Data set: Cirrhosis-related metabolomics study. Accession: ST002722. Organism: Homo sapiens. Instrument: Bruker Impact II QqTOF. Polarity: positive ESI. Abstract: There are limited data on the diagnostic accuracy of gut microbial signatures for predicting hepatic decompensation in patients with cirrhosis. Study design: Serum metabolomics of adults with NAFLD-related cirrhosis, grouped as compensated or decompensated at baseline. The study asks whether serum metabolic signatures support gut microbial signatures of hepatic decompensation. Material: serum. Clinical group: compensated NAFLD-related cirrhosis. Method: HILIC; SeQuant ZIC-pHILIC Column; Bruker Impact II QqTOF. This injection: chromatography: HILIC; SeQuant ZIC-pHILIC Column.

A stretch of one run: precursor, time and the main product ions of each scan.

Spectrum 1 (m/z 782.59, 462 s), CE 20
184.08 <100>,
782.58 <66>,
780.56 <10>,
185.08 <6>

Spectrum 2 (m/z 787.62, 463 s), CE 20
184.08 <100>,
787.61 <58>,
785.60 <43>,
784.60 <39>,
185.08 <7>

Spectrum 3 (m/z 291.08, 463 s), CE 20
159.03 <100>

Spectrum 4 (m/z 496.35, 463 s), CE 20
496.35 <100>,
184.08 <64>,
104.11 <57>,
478.34 <6>,
185.08 <4>,
105.12 <3>,
86.10 <3>,
494.33 <2>,
479.34 <2>,
258.12 <2>,
313.28 <1>,
125.00 <1>,
186.08 <1>

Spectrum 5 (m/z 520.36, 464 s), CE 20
520.35 <100>,
184.08 <94>,
104.11 <87>,
185.08 <5>,
502.34 <5>,
86.10 <3>,
504.35 <3>,
105.11 <3>,
518.33 <3>,
506.37 <2>,
258.12 <2>,
503.34 <2>

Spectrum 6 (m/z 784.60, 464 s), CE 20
184.08 <100>,
784.59 <64>,
782.58 <52>,
185.08 <5>

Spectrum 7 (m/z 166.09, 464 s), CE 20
120.08 <100>

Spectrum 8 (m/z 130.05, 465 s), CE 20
84.05 <100>,
130.06 <13>,
85.05 <5>,
73.07 <3>

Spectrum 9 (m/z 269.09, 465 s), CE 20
137.05 <100>,
138.05 <5>

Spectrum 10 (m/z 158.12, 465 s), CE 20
158.12 <100>,
70.07 <9>,
98.10 <6>

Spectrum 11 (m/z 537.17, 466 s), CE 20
137.05 <100>,
269.09 <25>,
138.05 <4>,
393.25 <2>,
270.10 <2>

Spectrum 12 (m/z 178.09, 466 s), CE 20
178.09 <100>

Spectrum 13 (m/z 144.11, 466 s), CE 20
144.11 <100>,
84.05 <28>,
84.08 <26>,
130.06 <15>

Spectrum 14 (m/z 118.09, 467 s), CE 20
118.09 <100>,
72.08 <18>

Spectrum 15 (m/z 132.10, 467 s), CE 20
84.05 <100>,
85.05 <14>,
130.06 <10>,
73.07 <5>

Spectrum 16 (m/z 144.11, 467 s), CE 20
144.11 <100>,
84.08 <13>,
84.05 <7>,
130.06 <5>,
102.06 <3>,
72.09 <2>,
98.10 <2>

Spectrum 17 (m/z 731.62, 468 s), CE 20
184.08 <100>,
729.60 <21>,
731.61 <17>

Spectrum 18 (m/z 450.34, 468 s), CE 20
337.28 <100>,
414.31 <66>,
155.02 <44>,
417.25 <42>,
263.24 <37>

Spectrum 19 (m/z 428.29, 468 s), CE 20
313.28 <100>,
393.25 <88>,
155.02 <47>,
137.05 <26>,
394.25 <18>

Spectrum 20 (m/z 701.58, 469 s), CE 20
184.08 <100>,
701.57 <14>,
185.08 <5>

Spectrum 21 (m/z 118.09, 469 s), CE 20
118.09 <100>

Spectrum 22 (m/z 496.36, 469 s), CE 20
496.35 <100>,
184.08 <62>,
104.11 <57>,
478.34 <5>,
185.08 <3>,
105.11 <3>,
86.10 <3>,
494.33 <2>,
313.28 <2>,
479.34 <2>,
258.12 <1>,
186.09 <1>,
125.00 <1>

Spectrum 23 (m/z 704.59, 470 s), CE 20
184.08 <100>,
704.59 <19>,
185.08 <5>,
702.57 <4>,
701.57 <2>

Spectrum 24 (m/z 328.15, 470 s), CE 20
166.09 <100>,
120.09 <96>,
162.10 <75>,
208.10 <47>,
310.14 <43>,
85.03 <40>,
328.15 <36>

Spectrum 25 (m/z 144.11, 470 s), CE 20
144.11 <100>,
84.08 <13>,
102.06 <2>,
84.05 <1>,
98.10 <1>,
72.08 <1>,
99.05 <1>

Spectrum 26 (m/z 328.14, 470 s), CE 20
120.09 <100>,
166.09 <87>,
310.14 <60>,
162.10 <53>,
208.10 <51>,
264.13 <31>,
292.12 <31>,
328.15 <31>

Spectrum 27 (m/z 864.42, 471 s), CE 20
864.42 <100>

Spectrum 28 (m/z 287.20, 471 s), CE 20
144.11 <100>,
145.11 <7>,
287.20 <4>

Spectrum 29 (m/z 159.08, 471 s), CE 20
70.07 <100>

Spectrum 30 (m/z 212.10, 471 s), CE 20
212.10 <100>

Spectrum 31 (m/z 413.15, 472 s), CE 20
281.11 <100>,
162.05 <51>,
136.07 <46>

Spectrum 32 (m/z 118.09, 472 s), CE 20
118.09 <100>

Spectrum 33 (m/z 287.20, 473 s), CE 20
144.11 <100>,
145.11 <7>,
287.20 <4>

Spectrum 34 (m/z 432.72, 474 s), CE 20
144.11 <100>

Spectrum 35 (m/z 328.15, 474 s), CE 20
166.09 <100>,
120.09 <82>,
310.14 <49>,
208.10 <43>,
162.10 <41>,
328.14 <31>,
292.13 <31>

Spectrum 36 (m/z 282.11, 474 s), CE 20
282.11 <100>,
73.03 <73>

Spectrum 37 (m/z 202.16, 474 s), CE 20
144.11 <100>,
145.11 <7>

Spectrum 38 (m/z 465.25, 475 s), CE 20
184.08 <100>

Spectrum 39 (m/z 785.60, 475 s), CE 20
184.08 <100>,
785.60 <42>,
782.58 <31>,
783.59 <28>

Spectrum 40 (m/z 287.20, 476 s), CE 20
144.11 <100>,
145.11 <7>,
287.20 <3>

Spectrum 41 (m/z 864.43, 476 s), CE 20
864.42 <100>,
418.20 <9>,
576.27 <9>,
489.24 <6>,
747.34 <5>,
633.30 <4>

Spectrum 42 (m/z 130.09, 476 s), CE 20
84.08 <100>,
84.05 <56>,
130.09 <14>,
73.07 <9>,
130.06 <8>,
85.09 <7>

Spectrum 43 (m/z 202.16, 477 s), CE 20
144.11 <100>,
145.11 <9>

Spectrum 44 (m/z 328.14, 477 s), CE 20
120.09 <100>,
166.09 <92>,
162.10 <53>,
292.13 <50>,
310.14 <46>,
208.10 <41>

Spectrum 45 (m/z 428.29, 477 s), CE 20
393.25 <100>,
313.28 <98>,
144.11 <67>,
155.02 <44>,
287.20 <41>,
314.29 <30>,
394.25 <28>

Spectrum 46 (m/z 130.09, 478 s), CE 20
84.08 <100>,
84.05 <33>,
130.09 <23>,
82.07 <5>,
73.07 <4>,
85.09 <4>,
130.05 <3>

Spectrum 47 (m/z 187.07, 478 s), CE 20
84.05 <100>,
130.05 <91>

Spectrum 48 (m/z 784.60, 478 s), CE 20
184.08 <100>,
784.59 <46>,
782.58 <45>,
185.08 <8>

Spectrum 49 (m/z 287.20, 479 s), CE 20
144.11 <100>,
145.11 <7>,
287.20 <4>

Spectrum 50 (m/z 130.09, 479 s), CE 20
84.08 <100>,
130.09 <19>,
84.05 <11>,
85.09 <6>,
82.07 <4>

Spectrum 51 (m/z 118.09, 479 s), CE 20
118.09 <100>

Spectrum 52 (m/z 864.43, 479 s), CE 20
864.42 <100>,
576.27 <9>,
418.20 <8>,
489.24 <7>,
690.32 <6>,
846.42 <4>,
747.34 <3>,
633.29 <3>

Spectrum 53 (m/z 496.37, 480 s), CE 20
496.35 <100>,
184.08 <53>,
104.11 <48>,
478.34 <5>,
86.10 <3>,
185.08 <3>,
105.11 <2>,
494.33 <2>,
258.12 <1>,
313.28 <1>,
479.34 <1>

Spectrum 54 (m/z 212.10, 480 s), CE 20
212.10 <100>

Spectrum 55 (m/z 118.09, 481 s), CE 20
118.09 <100>

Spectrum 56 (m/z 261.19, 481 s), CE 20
144.11 <100>,
118.09 <26>,
145.11 <6>,
130.09 <3>,
119.09 <2>

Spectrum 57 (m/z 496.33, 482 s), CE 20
496.35 <100>,
184.08 <42>,
104.11 <42>,
478.34 <4>,
105.11 <3>,
185.08 <3>,
86.10 <2>,
479.34 <2>,
494.33 <2>,
313.28 <1>,
125.00 <1>

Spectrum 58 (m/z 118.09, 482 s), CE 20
118.09 <100>

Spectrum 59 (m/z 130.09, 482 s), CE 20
84.08 <100>,
130.09 <21>,
84.05 <5>,
85.09 <5>,
82.07 <3>

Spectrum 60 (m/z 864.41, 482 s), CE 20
864.42 <100>,
489.24 <9>,
418.20 <7>,
576.28 <7>,
690.32 <6>

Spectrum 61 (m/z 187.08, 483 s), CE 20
84.05 <100>,
130.05 <20>

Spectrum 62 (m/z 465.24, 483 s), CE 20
235.12 <100>,
376.19 <80>,
86.10 <76>,
263.11 <74>,
465.24 <56>

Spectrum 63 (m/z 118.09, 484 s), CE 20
118.09 <100>

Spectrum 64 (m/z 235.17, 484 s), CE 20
118.09 <100>,
119.09 <6>

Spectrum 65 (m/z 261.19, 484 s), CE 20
144.11 <100>,
118.09 <33>,
145.11 <8>,
119.09 <2>,
261.19 <1>

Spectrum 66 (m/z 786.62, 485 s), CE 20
184.08 <100>,
786.61 <84>,
784.59 <54>

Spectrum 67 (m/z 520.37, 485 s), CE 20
520.35 <100>,
184.08 <93>,
104.11 <91>

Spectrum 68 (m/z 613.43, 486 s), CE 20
496.35 <100>,
613.43 <61>,
497.35 <46>

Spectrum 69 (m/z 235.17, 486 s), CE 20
118.09 <100>,
119.09 <5>

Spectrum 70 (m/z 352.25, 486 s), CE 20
118.09 <100>,
235.17 <39>,
119.09 <5>,
236.17 <4>,
132.11 <2>

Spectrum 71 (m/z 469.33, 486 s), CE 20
235.17 <100>,
118.09 <47>,
352.25 <17>,
236.18 <10>,
104.11 <5>

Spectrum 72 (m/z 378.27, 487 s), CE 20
144.11 <100>,
118.09 <64>,
261.19 <49>,
235.17 <18>,
264.28 <10>,
262.19 <8>,
145.11 <7>

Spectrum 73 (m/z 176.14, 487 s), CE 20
118.09 <100>,
119.09 <5>

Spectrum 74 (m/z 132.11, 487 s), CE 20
84.09 <100>,
130.09 <27>,
73.07 <21>
